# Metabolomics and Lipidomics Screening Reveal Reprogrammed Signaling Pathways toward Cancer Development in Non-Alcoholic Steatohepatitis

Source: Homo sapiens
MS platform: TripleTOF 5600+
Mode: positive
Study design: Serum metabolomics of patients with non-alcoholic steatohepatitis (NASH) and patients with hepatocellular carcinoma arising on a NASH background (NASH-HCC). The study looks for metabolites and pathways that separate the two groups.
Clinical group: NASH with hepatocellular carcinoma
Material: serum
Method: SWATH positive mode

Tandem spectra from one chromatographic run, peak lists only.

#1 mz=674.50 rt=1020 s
610.1440 (9),
614.1841 (6),
616.1774 (100),
617.1826 (52),
618.1836 (18),
638.1609 (6),
654.1339 (27),
655.1381 (10),
661.2889 (18),
662.2896 (8),
672.1452 (7)

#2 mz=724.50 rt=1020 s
184.0705 (18),
227.1971 (7),
558.2950 (30),
560.3021 (6),
582.2959 (8),
583.2911 (6),
610.1411 (8),
611.1424 (25),
612.1385 (13),
616.1758 (54),
617.1754 (26),
618.1752 (7),
648.0962 (10),
654.1268 (35),
655.1342 (100),
656.1336 (47),
657.1411 (14),
672.1297 (11),
673.1478 (15),
674.1408 (12),
676.1090 (6),
692.0870 (12),
700.1296 (9),
701.1387 (70),
701.2419 (10),
702.1382 (22),
702.2242 (6),
703.1323 (9),
703.5666 (34),
704.5718 (11),
707.4218 (26),
708.4328 (10),
709.4415 (6),
711.4463 (8),
712.4537 (6),
722.1075 (11)

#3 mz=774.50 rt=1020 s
184.0731 (10),
227.1991 (7),
499.2283 (7),
542.3170 (11),
543.3217 (7),
558.2972 (52),
559.3011 (16),
560.3181 (10),
582.2934 (17),
614.1904 (13),
616.1790 (100),
617.1838 (40),
618.1883 (16),
751.4807 (27),
752.0759 (10),
752.4636 (16),
753.0510 (9),
753.4973 (7),
754.2444 (10),
755.4542 (7),
756.5449 (14),
757.3613 (8),
757.5492 (9),
758.2291 (16),
758.4442 (9),
759.2059 (16),
760.0928 (7),
760.2202 (9),
763.4464 (8),
763.4934 (11),
764.0033 (10),
767.4564 (56),
768.4612 (22),
769.4658 (15),
770.5250 (13),
771.4911 (7)

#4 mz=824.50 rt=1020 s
542.3245 (18),
558.2981 (70),
559.2992 (28),
566.3345 (11),
582.2902 (18),
610.1420 (21),
616.1777 (100),
617.1804 (43),
638.1477 (10),
654.1445 (38),
655.1349 (16),
673.1559 (12),
750.0488 (15),
751.0512 (11),
768.0293 (18),
776.0591 (14),
802.4749 (13),
805.4298 (24),
806.5693 (24),
807.4280 (16),
807.5252 (14),
808.0286 (14),
808.5065 (27),
808.5689 (11),
809.4815 (20),
809.5305 (13),
811.3799 (10),
811.4576 (10),
813.4769 (12),
814.5387 (10),
816.4039 (14),
816.5026 (13),
818.6039 (14),
819.5278 (10),
820.5284 (12),
822.5387 (15)

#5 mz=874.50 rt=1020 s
542.3199 (32),
543.3235 (10),
551.5010 (9),
558.2980 (83),
559.2966 (26),
560.2974 (11),
560.4879 (7),
566.3275 (8),
577.5264 (10),
582.2944 (24),
583.2924 (11),
591.5183 (10),
616.1777 (100),
616.2516 (8),
617.1759 (46),
680.3995 (11),
852.4006 (8),
852.7728 (8),
853.4329 (7),
855.5784 (9),
857.5508 (10),
858.5832 (9),
859.3212 (9),
861.4930 (9),
861.9923 (7),
862.6206 (7),
863.4593 (10),
865.4470 (13),
867.2895 (9),
868.6213 (7),
870.5720 (8),
871.3574 (8),
872.2435 (8),
872.7560 (9)

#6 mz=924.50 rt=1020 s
520.3368 (6),
542.3165 (12),
558.2969 (58),
559.2918 (21),
581.2924 (6),
582.2982 (27),
583.3039 (8),
606.3286 (6),
611.1394 (6),
615.1830 (6),
616.1741 (100),
617.1759 (54),
618.1794 (9),
654.1309 (16),
751.0396 (5),
900.5808 (7),
902.2478 (6),
902.5162 (6),
903.5983 (6),
904.4197 (6),
905.4836 (7),
906.5945 (11),
909.2601 (5),
909.4818 (8),
910.3596 (8),
912.3835 (8),
914.9158 (7),
915.5007 (10),
916.4859 (9),
917.5145 (7),
918.4606 (7),
918.6268 (8),
920.4318 (7),
922.3344 (6)

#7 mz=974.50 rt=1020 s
542.3285 (15),
558.2908 (100),
559.2987 (27),
560.2909 (17),
566.3220 (10),
582.2958 (30),
583.2972 (13),
584.2890 (9),
610.1426 (11),
616.1765 (90),
617.1736 (34),
654.1302 (30),
655.1289 (16),
694.3659 (12),
750.0447 (10),
841.9741 (17),
950.6542 (10),
951.4283 (11),
952.3745 (14),
952.4947 (10),
953.4344 (13),
955.4144 (23),
956.5540 (9),
957.5679 (10),
958.5693 (10),
961.4843 (10),
962.1763 (18),
962.6407 (12),
963.3339 (14),
964.1458 (11),
964.3406 (41),
966.3594 (51),
967.3710 (23),
971.5822 (10),
972.4059 (12)

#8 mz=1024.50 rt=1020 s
520.3372 (27),
542.3214 (19),
558.2949 (100),
559.2929 (29),
560.3044 (11),
582.2855 (25),
583.2996 (16),
616.1782 (90),
617.1745 (39),
618.1794 (10),
683.2646 (9),
752.0738 (16),
1000.5662 (9),
1001.5313 (11),
1002.6242 (27),
1003.3833 (12),
1003.5757 (14),
1004.3032 (14),
1005.4314 (11),
1006.2340 (10),
1006.7005 (12),
1006.9694 (9),
1007.4752 (11),
1008.5461 (14),
1010.1800 (10),
1011.5484 (12),
1012.4042 (12),
1013.5420 (9),
1014.4441 (9),
1015.4150 (12),
1016.3662 (9),
1022.3730 (12)

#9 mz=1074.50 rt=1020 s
499.2241 (11),
520.3396 (14),
544.3441 (10),
558.2931 (100),
559.2930 (33),
560.2911 (16),
566.3262 (16),
582.2969 (20),
616.1774 (60),
617.1835 (23),
618.1936 (8),
1053.5825 (8),
1054.3684 (8),
1054.4469 (14),
1055.5590 (16),
1056.5477 (12),
1057.2584 (8),
1058.5410 (12),
1059.5869 (11),
1060.3738 (19),
1061.5890 (11),
1061.6509 (13),
1062.6437 (31),
1063.6693 (68),
1064.6903 (42),
1066.6824 (9),
1067.3582 (11),
1068.5548 (12),
1070.3596 (15)

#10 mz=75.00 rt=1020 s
51.0181 (4),
53.0011 (25),
59.0487 (100),
60.0470 (16),
60.0807 (5),
61.0280 (18),
67.9963 (8),
69.0435 (23),
70.0603 (5),
72.0459 (5),
73.0638 (7)

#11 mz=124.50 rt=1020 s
55.0543 (4),
58.0312 (4),
58.0653 (30),
59.0496 (21),
59.0731 (14),
60.0439 (5),
65.0391 (13),
67.0543 (6),
70.0651 (5),
72.0811 (14),
73.0652 (25),
77.0387 (8),
79.0545 (5),
91.0555 (7),
107.0804 (6),
108.0813 (7),
114.0892 (10),
118.0870 (100),
119.0889 (10),
121.0301 (14),
122.0963 (8)

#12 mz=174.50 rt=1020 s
59.0479 (10),
73.0645 (19),
79.0533 (13),
93.0665 (15),
102.0889 (11),
105.0677 (12),
107.0472 (17),
107.0824 (14),
112.8952 (20),
115.0526 (16),
117.0630 (25),
118.0603 (12),
119.0784 (12),
121.0273 (10),
123.1145 (13),
128.0570 (14),
133.0614 (24),
135.0429 (36),
135.0922 (16),
136.0937 (15),
149.0224 (58),
150.0255 (14),
151.0866 (10),
152.1420 (13),
156.0761 (11),
157.0877 (22),
158.0922 (10),
158.1521 (100),
159.1569 (14),
161.1278 (11),
163.0380 (21),
163.1257 (18),
169.0936 (12),
170.0941 (17),
171.0870 (10),
172.1643 (16)

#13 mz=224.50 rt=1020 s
69.0690 (14),
77.0387 (12),
81.0695 (13),
91.0536 (22),
93.0708 (24),
95.0863 (18),
111.1173 (12),
112.8967 (16),
119.0480 (14),
129.0705 (18),
131.0927 (12),
135.0447 (11),
141.0005 (14),
145.1025 (22),
147.1172 (13),
149.0225 (100),
155.0738 (17),
159.0672 (31),
162.0814 (13),
165.0578 (25),
166.0682 (15),
173.0798 (16),
175.1434 (11),
177.0565 (19),
179.1158 (12),
190.9998 (13),
191.1332 (11),
205.1610 (66),
206.1654 (26),
207.1667 (13),
213.1765 (11),
214.2487 (17),
215.1059 (15),
217.1079 (16),
219.1741 (20),
222.1100 (23)

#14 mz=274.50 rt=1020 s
149.0234 (100),
150.0267 (12),
205.0870 (7),
223.1337 (30),
224.1360 (4),
256.2994 (7),
265.1465 (8),
270.3175 (5)

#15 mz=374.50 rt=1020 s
59.0480 (22),
103.0733 (51),
112.8966 (22),
133.1009 (16),
135.1111 (16),
149.0222 (78),
173.1525 (22),
175.1309 (50),
267.0032 (16),
293.2118 (37),
311.2127 (24),
313.2387 (21),
319.2555 (20),
325.2336 (20),
337.2771 (21),
347.2811 (22),
351.1876 (100),
352.1927 (39),
353.2052 (36),
354.2852 (50),
355.0711 (29),
355.2217 (22),
355.2931 (20),
356.0813 (17),
357.2347 (17),
365.2295 (30),
365.2878 (97),
366.2946 (24),
367.1494 (87),
367.3209 (16),
368.1532 (20),
369.2156 (19),
370.2843 (18),
371.2321 (25),
371.3144 (22),
372.3080 (64)

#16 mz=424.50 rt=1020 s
112.8938 (11),
147.0657 (7),
149.0232 (14),
183.1172 (9),
185.1179 (14),
221.0823 (17),
295.1037 (9),
341.1619 (8),
367.2826 (7),
373.2747 (10),
387.2690 (8),
391.2892 (12),
392.2841 (7),
393.2748 (11),
397.3041 (10),
399.3246 (11),
401.2713 (8),
403.2469 (25),
404.2457 (11),
405.2363 (13),
406.2680 (18),
407.2100 (7),
408.2890 (17),
409.2927 (8),
410.2939 (7),
411.3228 (12),
413.2568 (14),
413.3092 (8),
415.2556 (11),
419.2158 (8),
420.1927 (8),
421.2668 (9),
422.2726 (12),
422.3260 (100)

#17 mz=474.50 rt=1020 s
104.1047 (15),
147.0657 (28),
157.1194 (44),
184.0713 (53),
207.0280 (18),
221.0844 (27),
281.0493 (26),
295.1028 (19),
313.2721 (47),
337.2720 (80),
341.0160 (77),
342.0175 (24),
369.1203 (22),
413.2981 (18),
429.0819 (53),
430.0861 (24),
431.0876 (20),
445.1112 (78),
445.3169 (19),
446.1199 (26),
447.1192 (22),
451.3171 (20),
453.1946 (23),
457.2751 (18),
459.2963 (18),
460.2715 (23),
461.3157 (28),
462.1440 (24),
465.3398 (99),
466.3342 (55),
467.3506 (28),
468.2297 (22),
468.3383 (100),
469.2076 (17),
469.3503 (24),
471.2586 (32)

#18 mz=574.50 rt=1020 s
104.1072 (14),
184.0738 (8),
313.2690 (4),
499.2232 (35),
500.2228 (12),
501.2193 (6),
507.2482 (5),
520.3378 (6),
523.2200 (13),
524.2258 (4),
555.2839 (5),
557.2746 (6),
558.2950 (100),
559.2994 (49),
560.2951 (23),
561.2963 (8),
566.3203 (13),
567.3193 (12),
568.3362 (25),
569.3431 (10),
570.3423 (6)

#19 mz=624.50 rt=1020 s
557.1599 (8),
558.1647 (4),
614.1830 (8),
616.1729 (100),
617.1782 (45),
618.1797 (27)

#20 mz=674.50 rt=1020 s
610.1374 (7),
614.1788 (7),
616.1727 (100),
617.1757 (88),
618.1807 (11),
638.1519 (5),
654.1292 (23),
655.1316 (8),
661.2846 (17),
662.2891 (9),
672.1396 (6)

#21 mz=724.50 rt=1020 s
184.0732 (21),
558.2904 (33),
559.2999 (8),
582.2954 (13),
610.1353 (9),
611.1455 (29),
612.1407 (12),
614.1713 (7),
616.1761 (56),
617.1758 (31),
648.1057 (16),
654.1268 (41),
655.1345 (100),
656.1321 (41),
657.1304 (13),
672.1407 (9),
673.1478 (27),
692.0897 (13),
693.0963 (7),
694.1196 (7),
700.1353 (14),
701.1407 (60),
701.2350 (13),
702.1395 (46),
703.1297 (8),
703.4033 (11),
703.5786 (37),
704.5707 (15),
707.4269 (25),
708.3720 (7),
708.4396 (9),
709.4172 (9),
710.0918 (9),
718.4015 (8),
720.4404 (9),
722.1168 (11)

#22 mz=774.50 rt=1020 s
184.0739 (11),
227.2014 (11),
499.2209 (10),
542.3145 (8),
558.2961 (55),
559.3018 (15),
560.2908 (11),
582.3008 (12),
616.1801 (100),
617.1826 (46),
750.0569 (9),
751.4672 (22),
752.4817 (13),
753.4843 (13),
755.4501 (9),
756.5506 (9),
757.3830 (11),
758.2220 (17),
759.2107 (18),
759.3972 (13),
760.0715 (9),
760.2200 (15),
761.2206 (11),
763.4780 (17),
764.0138 (12),
764.4630 (9),
765.3690 (9),
767.2991 (10),
767.4643 (65),
768.0437 (8),
768.4636 (30),
769.2027 (8),
769.4752 (25),
770.4877 (17),
771.5204 (10),
772.4622 (11)

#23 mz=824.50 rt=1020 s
184.0739 (10),
520.3420 (10),
542.3254 (17),
558.2971 (58),
559.3041 (19),
560.2889 (17),
582.3015 (17),
610.1434 (21),
616.1771 (100),
617.1801 (47),
618.1771 (11),
638.1587 (12),
654.1302 (31),
655.1301 (11),
766.0219 (17),
768.0265 (11),
770.0149 (9),
803.4406 (10),
806.4211 (16),
806.5491 (24),
807.5464 (16),
808.0225 (12),
808.4740 (17),
808.5209 (19),
809.4022 (9),
809.5056 (17),
810.5144 (16),
812.5238 (9),
814.3600 (9),
815.4500 (11),
816.4528 (14),
817.4797 (10),
818.5875 (14),
819.5736 (10),
821.4641 (16)

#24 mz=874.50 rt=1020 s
499.2089 (8),
520.3443 (13),
542.3168 (40),
543.3297 (14),
551.5102 (10),
558.2973 (81),
559.2982 (28),
560.2963 (17),
577.5131 (9),
582.2928 (29),
614.1696 (8),
616.1789 (100),
617.1750 (53),
618.1883 (10),
654.1296 (13),
692.0786 (7),
850.7847 (10),
851.2632 (11),
851.5458 (11),
852.0413 (8),
852.3917 (10),
858.0093 (8),
858.5668 (12),
860.3625 (13),
861.5074 (8),
862.6129 (8),
863.3860 (7),
863.5884 (13),
868.4705 (11),
869.3823 (8),
869.4798 (7),
871.5305 (14)

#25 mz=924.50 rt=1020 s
499.2265 (8),
542.3057 (15),
558.2856 (77),
559.2925 (27),
582.2913 (19),
616.1777 (100),
617.1788 (36),
618.1987 (11),
639.1392 (8),
654.1279 (25),
655.1450 (8),
763.3504 (8),
766.0138 (8),
768.0255 (9),
772.2887 (7),
853.4476 (10),
900.7826 (17),
901.5002 (8),
902.6271 (8),
903.2629 (9),
903.4494 (8),
904.5011 (8),
906.2706 (15),
906.6240 (11),
908.4740 (9),
909.4947 (13),
911.3455 (9),
912.3926 (8),
913.4499 (9),
913.9987 (14),
916.0127 (9),
917.3799 (7),
918.6280 (8),
920.2951 (13),
922.3423 (11),
922.5383 (8)

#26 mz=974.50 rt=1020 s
542.3179 (23),
543.3181 (10),
558.2925 (100),
559.2897 (35),
560.3019 (16),
566.3151 (11),
582.2954 (30),
583.3015 (14),
585.2961 (11),
614.1860 (10),
615.1780 (15),
616.1761 (90),
617.1772 (61),
618.1638 (11),
654.1321 (23),
655.1452 (13),
952.4820 (12),
954.4357 (11),
956.0112 (11),
958.4904 (10),
959.4204 (12),
964.3214 (19),
965.3112 (12),
966.3832 (28),
966.9147 (10),
967.3708 (23),
967.4630 (12),
968.2310 (16),
971.5903 (10),
972.3098 (9)

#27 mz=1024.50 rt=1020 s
499.2247 (11),
520.3454 (25),
542.3268 (11),
558.2952 (100),
559.3011 (25),
560.2936 (13),
582.3010 (23),
616.1767 (80),
617.1809 (32),
655.1338 (12),
1000.5435 (10),
1001.5133 (12),
1001.9244 (9),
1004.3073 (10),
1004.5917 (10),
1005.8012 (14),
1007.4053 (12),
1008.5734 (12),
1009.4188 (14),
1010.3911 (10),
1010.5465 (10),
1012.5449 (19),
1013.4490 (14),
1013.6229 (10),
1014.5403 (17),
1015.4464 (19),
1016.4340 (17),
1016.6274 (12),
1017.3549 (9),
1017.6675 (9),
1018.6964 (12),
1020.3392 (12),
1021.5027 (11),
1022.5350 (15)

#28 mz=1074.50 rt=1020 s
499.2246 (13),
501.2216 (11),
520.3397 (20),
542.3196 (16),
558.2963 (100),
559.2908 (19),
582.2961 (41),
616.1754 (83),
617.1841 (42),
654.1174 (13),
1050.2268 (11),
1051.5066 (24),
1052.5942 (17),
1053.4761 (13),
1054.4382 (11),
1055.5618 (17),
1056.4695 (13),
1057.5463 (20),
1059.4895 (16),
1060.3740 (27),
1061.3564 (15),
1061.4414 (14),
1061.6243 (40),
1062.6405 (18),
1063.6593 (59),
1064.6636 (48),
1065.7067 (11),
1066.3337 (16),
1066.7084 (12),
1068.4607 (22),
1069.5396 (13),
1071.2717 (10),
1071.4730 (10),
1072.5142 (14)

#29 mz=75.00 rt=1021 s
53.0015 (9),
56.0455 (6),
58.0257 (10),
59.0492 (100),
60.0792 (4),
61.0300 (14),
69.0420 (26),
72.0803 (6)

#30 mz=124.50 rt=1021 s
55.0528 (8),
57.0640 (9),
58.0642 (61),
59.0489 (30),
59.0715 (21),
65.0386 (15),
67.0493 (6),
72.0805 (13),
73.0635 (8),
77.0386 (9),
79.0520 (13),
88.0735 (5),
93.0603 (8),
108.0795 (7),
109.0144 (5),
114.0880 (7),
117.0620 (4),
118.0852 (100),
119.0880 (5),
120.0785 (6),
121.0289 (7),
121.0828 (4),
122.0976 (5)

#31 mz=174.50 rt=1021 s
58.0667 (14),
59.0483 (19),
65.0376 (14),
69.0698 (12),
73.0640 (19),
77.0392 (27),
79.0530 (15),
91.0542 (12),
93.0593 (21),
105.0696 (27),
107.0496 (20),
112.8941 (13),
121.0284 (17),
131.0750 (17),
133.0646 (25),
133.0997 (14),
135.0437 (61),
135.1005 (35),
139.0746 (18),
147.1160 (17),
149.0214 (87),
149.1172 (23),
150.0282 (22),
154.0680 (15),
156.0409 (16),
157.0981 (19),
158.0993 (24),
158.1520 (100),
159.1549 (12),
161.1063 (18),
162.1092 (20),
163.0363 (29),
170.0953 (17),
171.1435 (25),
172.0913 (12),
172.1676 (12)

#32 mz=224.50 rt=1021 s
55.0549 (16),
57.0710 (13),
59.0481 (13),
69.0707 (16),
73.0652 (22),
77.0388 (15),
91.0543 (19),
93.0704 (25),
95.0861 (18),
105.0720 (14),
111.1202 (13),
117.0716 (17),
121.0640 (18),
129.0701 (20),
141.0023 (17),
149.0251 (95),
150.0301 (20),
158.0291 (19),
159.0656 (43),
165.0571 (25),
169.1066 (18),
173.0844 (16),
175.1147 (15),
177.0559 (32),
177.1250 (17),
200.2015 (13),
205.1616 (100),
207.0368 (17),
207.1668 (36),
209.1543 (16),
214.0884 (17),
214.2532 (14),
217.1072 (19),
219.1767 (16),
220.1879 (36),
222.1221 (21)

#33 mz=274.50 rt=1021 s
149.0239 (100),
150.0266 (10),
167.0707 (5),
205.0852 (7),
223.1334 (60),
224.1350 (10),
256.3005 (9),
265.1425 (11),
270.3155 (4)

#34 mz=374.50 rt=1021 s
59.0493 (23),
103.0739 (41),
129.0538 (22),
149.0238 (72),
173.1514 (18),
175.1329 (40),
191.1735 (20),
193.1259 (15),
277.2104 (14),
293.2103 (42),
311.2258 (18),
319.2625 (21),
321.2625 (19),
337.2732 (16),
343.2514 (28),
351.1915 (100),
352.2012 (29),
353.2046 (37),
354.2829 (58),
355.0710 (29),
355.2276 (25),
356.2981 (18),
358.2237 (23),
363.2575 (14),
365.1717 (19),
365.2336 (18),
365.2893 (93),
366.2930 (42),
367.1522 (70),
368.1571 (18),
368.2108 (18),
369.1501 (17),
370.2851 (16),
371.1067 (16),
371.2300 (19),
372.3087 (46)

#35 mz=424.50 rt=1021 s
112.8979 (7),
149.0244 (7),
165.0909 (6),
185.1193 (8),
221.0848 (8),
293.2119 (6),
341.0187 (6),
343.0851 (8),
369.3023 (10),
373.2811 (10),
377.2661 (6),
389.2770 (8),
391.2870 (7),
403.2476 (30),
404.2365 (13),
405.1041 (9),
405.2522 (14),
406.2738 (12),
407.2637 (12),
408.2660 (8),
408.3136 (7),
409.1605 (15),
409.2928 (12),
410.3115 (7),
412.2606 (9),
413.2397 (10),
415.2514 (8),
416.2604 (7),
419.2274 (10),
421.2377 (9),
421.2882 (6),
422.3253 (100)

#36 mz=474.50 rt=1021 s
147.0658 (25),
157.1208 (51),
184.0744 (68),
207.0342 (17),
215.1647 (24),
221.0827 (18),
295.0986 (18),
313.2714 (71),
314.2806 (27),
337.2732 (49),
341.0170 (64),
342.0202 (21),
343.0138 (20),
369.1216 (27),
429.0857 (55),
430.0872 (17),
431.0818 (22),
445.1218 (100),
445.3173 (21),
446.1205 (39),
447.1192 (24),
451.2596 (18),
453.2104 (23),
455.2281 (17),
459.2797 (21),
460.1780 (19),
460.2808 (30),
461.2936 (32),
465.3422 (98),
466.3342 (67),
467.3340 (23),
468.3422 (76),
469.2324 (22),
469.3460 (28),
470.3414 (24),
471.2315 (27)

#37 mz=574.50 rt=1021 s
104.1079 (14),
184.0730 (7),
313.2748 (4),
499.2234 (30),
500.2236 (10),
501.2252 (5),
523.2219 (11),
524.2303 (5),
558.2967 (100),
559.3007 (46),
560.2996 (22),
561.2929 (6),
566.3264 (11),
567.3246 (12),
568.3399 (22),
569.3401 (11),
570.3513 (5)

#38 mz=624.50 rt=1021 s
557.1633 (8),
614.1833 (9),
615.1844 (4),
616.1759 (100),
617.1806 (54),
618.1840 (12)

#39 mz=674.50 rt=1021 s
610.1448 (8),
614.1852 (8),
616.1804 (100),
617.1851 (44),
618.1830 (11),
638.1620 (6),
654.1364 (24),
655.1391 (9),
661.2922 (20),
662.2950 (8),
672.1518 (4)

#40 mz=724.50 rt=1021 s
184.0741 (24),
227.2011 (8),
538.1160 (7),
558.2957 (20),
559.2970 (11),
582.3010 (9),
610.1490 (9),
611.1435 (35),
612.1450 (7),
616.1735 (55),
617.1752 (25),
618.1781 (8),
648.0950 (8),
654.1306 (23),
655.1376 (100),
656.1328 (46),
657.1392 (13),
672.1460 (7),
673.1461 (26),
674.1422 (9),
692.0978 (12),
701.1400 (56),
701.2561 (8),
702.1465 (26),
703.1488 (12),
703.4132 (9),
703.5699 (30),
704.5773 (16),
705.3405 (9),
707.4272 (21),
708.4402 (18),
710.4893 (8),
711.4517 (11),
715.3340 (7),
719.4818 (8),
722.1156 (10)
